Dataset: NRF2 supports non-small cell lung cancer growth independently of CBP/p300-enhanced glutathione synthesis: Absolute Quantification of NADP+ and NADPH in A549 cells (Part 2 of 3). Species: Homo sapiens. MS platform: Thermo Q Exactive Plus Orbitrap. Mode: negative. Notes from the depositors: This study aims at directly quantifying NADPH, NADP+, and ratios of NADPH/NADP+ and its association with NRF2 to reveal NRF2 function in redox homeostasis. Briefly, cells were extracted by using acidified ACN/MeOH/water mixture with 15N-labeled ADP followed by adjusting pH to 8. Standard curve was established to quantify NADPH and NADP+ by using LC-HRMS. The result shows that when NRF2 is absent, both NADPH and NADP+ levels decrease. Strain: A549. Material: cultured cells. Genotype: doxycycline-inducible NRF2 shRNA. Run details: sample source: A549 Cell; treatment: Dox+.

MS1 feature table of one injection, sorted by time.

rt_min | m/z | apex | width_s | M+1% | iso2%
0.71 | 141.045 | 1.2e5 | 8 | - | -
0.71 | 74.025 | 1.2e6 | 8 | - | -
0.71 | 124.012 | 4.2e5 | 8 | - | -
0.71 | 393.030 | 3.1e5 | 6 | - | -
0.71 | 164.000 | 3.0e5 | 6 | - | -
0.71 | 156.998 | 2.7e5 | 12 | - | -
0.71 | 554.371 | 2.6e5 | 4 | - | -
0.71 | 438.004 | 2.4e5 | 5 | - | -
0.71 | 479.303 | 2.0e5 | 4 | - | -
0.71 | 456.996 | 2.0e5 | 7 | - | -
0.71 | 302.999 | 1.9e5 | 8 | - | -
0.71 | 442.271 | 1.8e5 | 3 | - | -
0.71 | 159.993 | 1.6e5 | 15 | - | -
0.71 | 278.154 | 1.4e5 | 2 | - | -
0.72 | 221.985 | 1.5e6 | 5 | - | -
0.72 | 485.313 | 1.4e6 | 4 | 24 | -
0.72 | 63.963 | 1.3e6 | 3 | - | -
0.72 | 295.053 | 1.2e6 | 6 | - | -
0.72 | 449.292 | 1.1e6 | 5 | 27 | -
0.72 | 220.996 | 9.2e5 | 25 | - | -
0.72 | 539.324 | 8.0e5 | 5 | 28 | -
0.72 | 102.056 | 7.8e5 | 7 | - | -
0.72 | 224.979 | 7.1e5 | 9 | - | -
0.72 | 128.036 | 6.8e5 | 8 | - | -
0.72 | 377.056 | 6.8e5 | 6 | - | -
0.72 | 523.329 | 6.6e5 | 6 | - | -
0.72 | 527.324 | 6.4e5 | 6 | - | -
0.72 | 214.049 | 4.8e5 | 6 | - | -
0.72 | 525.345 | 4.3e5 | 5 | - | -
0.72 | 491.302 | 3.9e5 | 5 | - | -
0.72 | 364.239 | 3.8e5 | 4 | - | -
0.72 | 463.308 | 3.5e5 | 5 | - | -
0.72 | 471.297 | 2.9e5 | 4 | - | -
0.72 | 475.307 | 2.6e5 | 5 | - | -
0.72 | 567.355 | 2.2e5 | 3 | - | -
0.72 | 510.315 | 1.9e5 | 5 | - | -
0.72 | 397.987 | 1.7e5 | 2 | - | -
0.72 | 546.975 | 1.6e5 | 4 | - | -
0.72 | 445.297 | 1.6e5 | 4 | - | -
0.72 | 255.009 | 1.6e5 | 4 | - | -
0.72 | 321.197 | 1.5e5 | 3 | - | -
0.72 | 289.036 | 1.4e5 | 3 | - | -
0.72 | 448.260 | 1.4e5 | 4 | - | -
0.72 | 208.015 | 1.3e5 | 5 | - | -
0.72 | 497.313 | 1.6e6 | 6 | 26 | -
0.72 | 419.281 | 7.9e5 | 5 | 19 | -
0.72 | 433.297 | 7.8e5 | 5 | 24 | -
0.72 | 525.308 | 5.9e5 | 6 | - | -
0.72 | 513.308 | 5.1e5 | 4 | 27 | -
0.72 | 468.286 | 5.0e5 | 5 | - | -
0.72 | 467.302 | 4.9e5 | 5 | - | -
0.72 | 537.344 | 4.4e5 | 5 | - | -
0.72 | 453.287 | 3.1e5 | 5 | - | -
0.72 | 483.298 | 2.8e5 | 5 | - | -
0.72 | 510.297 | 2.6e5 | 4 | - | -
0.72 | 115.040 | 2.4e5 | 15 | - | -
0.72 | 496.281 | 2.3e5 | 3 | - | -
0.72 | 235.031 | 2.1e5 | 9 | - | -
0.72 | 635.359 | 1.9e5 | 5 | - | -
0.72 | 481.282 | 1.5e5 | 4 | - | -
0.73 | 186.039 | 7.9e5 | 5 | - | -
0.73 | 134.048 | 5.2e5 | 6 | - | -
0.73 | 156.985 | 3.0e5 | 4 | - | -
0.73 | 311.027 | 2.4e5 | 7 | - | -
0.73 | 521.313 | 1.4e5 | 6 | - | -
0.73 | 566.372 | 1.3e5 | 2 | - | -
0.73 | 108.013 | 1.2e6 | 5 | - | -
0.73 | 461.292 | 5.1e5 | 5 | - | -
0.73 | 276.064 | 3.9e5 | 5 | - | -
0.73 | 174.059 | 3.7e5 | 6 | - | -
0.73 | 286.978 | 3.5e5 | 5 | - | -
0.73 | 207.969 | 3.3e5 | 5 | - | -
0.73 | 480.286 | 2.4e5 | 5 | - | -
0.73 | 126.997 | 2.4e5 | 3 | - | -
0.73 | 406.249 | 2.2e5 | 3 | - | -
0.73 | 81.953 | 2.2e5 | 7 | - | -
0.73 | 270.102 | 2.1e5 | 4 | - | -
0.73 | 481.318 | 2.1e5 | 4 | - | -
0.73 | 541.303 | 2.1e5 | 4 | - | -
0.73 | 524.331 | 2.1e5 | 5 | - | -
0.73 | 528.326 | 1.8e5 | 4 | - | -
0.73 | 376.239 | 1.8e5 | 2 | - | -
0.73 | 535.329 | 1.5e5 | 4 | - | -
0.73 | 519.297 | 1.3e5 | 5 | - | -
0.73 | 552.356 | 1.3e5 | 3 | - | -
0.74 | 127.052 | 1.6e6 | 4 | - | -
0.74 | 285.101 | 1.6e6 | 5 | 25 | -
0.74 | 207.070 | 1.1e6 | 6 | - | -
0.74 | 435.276 | 7.4e5 | 5 | 22 | -
0.74 | 229.023 | 6.1e5 | 5 | - | -
0.74 | 553.340 | 5.8e5 | 5 | - | -
0.74 | 509.313 | 5.2e5 | 6 | - | -
0.74 | 278.043 | 3.9e5 | 4 | - | -
0.74 | 477.287 | 3.8e5 | 6 | - | -
0.74 | 541.340 | 3.2e5 | 5 | - | -
0.74 | 569.334 | 3.1e5 | 6 | - | -
0.74 | 218.999 | 2.9e5 | 24 | - | -
0.74 | 495.298 | 2.9e5 | 5 | - | -
0.74 | 463.271 | 2.7e5 | 5 | - | -
0.74 | 146.059 | 2.5e5 | 8 | - | -
